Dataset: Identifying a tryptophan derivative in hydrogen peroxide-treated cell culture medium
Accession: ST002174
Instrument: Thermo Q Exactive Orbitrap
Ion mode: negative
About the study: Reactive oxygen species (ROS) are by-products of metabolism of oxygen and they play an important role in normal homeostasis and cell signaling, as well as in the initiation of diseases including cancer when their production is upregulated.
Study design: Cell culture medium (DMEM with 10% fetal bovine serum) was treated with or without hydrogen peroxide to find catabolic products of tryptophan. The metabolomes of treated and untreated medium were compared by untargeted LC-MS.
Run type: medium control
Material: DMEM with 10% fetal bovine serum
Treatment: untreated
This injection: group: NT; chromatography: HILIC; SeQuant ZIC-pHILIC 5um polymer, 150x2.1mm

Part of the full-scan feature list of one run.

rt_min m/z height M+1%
10.83 257.078 1.2e5 -
10.83 227.951 9.2e4 -
10.83 74.961 8.5e4 -
10.83 157.086 6.1e4 -
10.83 295.007 6.1e4 -
10.83 274.051 5.9e4 -
10.83 152.883 5.8e4 -
10.83 122.024 5.4e4 -
10.83 191.974 4.7e4 -
10.83 171.102 4.5e4 -
10.83 178.822 4.3e4 -
10.83 94.201 4.2e4 -
10.83 94.779 4.0e4 -
10.83 247.039 4.0e4 -
10.83 110.933 3.6e4 -
10.83 297.053 3.4e4 -
10.83 136.861 3.3e4 -
10.83 185.081 3.3e4 -
10.83 138.019 3.2e4 -
10.83 213.970 3.1e4 -
10.83 213.062 3.0e4 -
10.83 113.060 3.0e4 -
10.83 273.052 2.7e4 -
10.83 823.940 2.6e4 -
10.83 187.061 2.6e4 -
10.83 292.016 2.5e4 -
10.83 205.071 2.5e4 -
10.86 82.953 2.3e5 -
10.86 253.915 1.8e5 -
10.86 134.894 1.6e5 -
10.86 134.865 1.5e5 -
10.86 136.862 1.4e5 -
10.86 251.918 1.3e5 -
10.86 199.804 8.6e4 -
10.86 84.950 8.0e4 -
10.86 255.912 6.9e4 -
10.86 136.891 5.3e4 -
10.86 150.886 4.9e4 -
10.86 257.910 4.5e4 -
10.86 131.070 4.2e4 -
10.86 276.085 4.0e4 -
10.86 227.201 3.7e4 -
10.86 203.055 3.3e4 -
10.86 216.781 3.2e4 -
10.86 158.030 3.2e4 -
10.86 76.958 2.9e4 -
10.86 118.951 2.8e4 -
10.86 174.008 2.7e4 -
10.86 622.995 2.6e4 -
10.86 395.097 2.5e4 -
10.86 138.859 2.4e4 -
10.88 157.122 2.0e5 -
10.88 197.807 1.8e5 -
10.88 255.233 1.7e5 22
10.88 80.964 1.7e5 -
10.88 195.810 1.1e5 -
10.88 164.071 5.6e4 -
10.88 190.038 5.3e4 -
10.88 129.091 5.1e4 -
10.88 152.046 2.7e4 -
10.88 294.036 2.6e4 -
10.91 143.070 1.2e5 -
10.91 376.102 9.9e4 -
10.91 212.020 9.8e4 -
10.91 127.039 6.3e4 -
10.91 173.045 5.2e4 -
10.91 263.018 3.6e4 -
10.94 172.831 1.3e5 -
10.94 237.081 6.9e4 -
10.94 116.971 3.7e4 -
10.94 221.031 3.6e4 -
10.94 214.017 2.6e4 -
10.94 289.926 2.5e4 -
10.96 143.107 1.2e5 -
10.96 115.075 1.2e5 -
10.96 165.056 8.6e4 -
10.96 93.045 6.3e4 -
10.96 137.035 5.6e4 -
10.96 154.096 5.2e4 -
10.98 176.043 1.4e5 -
10.98 237.074 1.2e5 -
10.98 162.069 9.5e4 -
10.98 87.044 5.6e4 -
10.98 162.075 4.5e4 -
10.98 110.071 3.8e4 -
10.98 146.071 2.8e4 -
10.98 287.929 2.5e4 -
10.98 100.056 2.4e4 -
11.01 343.137 1.5e5 -
11.01 141.016 1.2e5 -
11.01 241.012 9.7e4 -
11.01 101.060 9.3e4 -
11.01 153.016 6.7e4 -
11.01 155.058 6.2e4 -
11.01 141.003 6.0e4 -
11.01 185.055 5.7e4 -
11.01 201.037 4.2e4 -
11.01 239.081 3.6e4 -
11.01 381.102 3.6e4 -
11.01 125.023 3.5e4 -
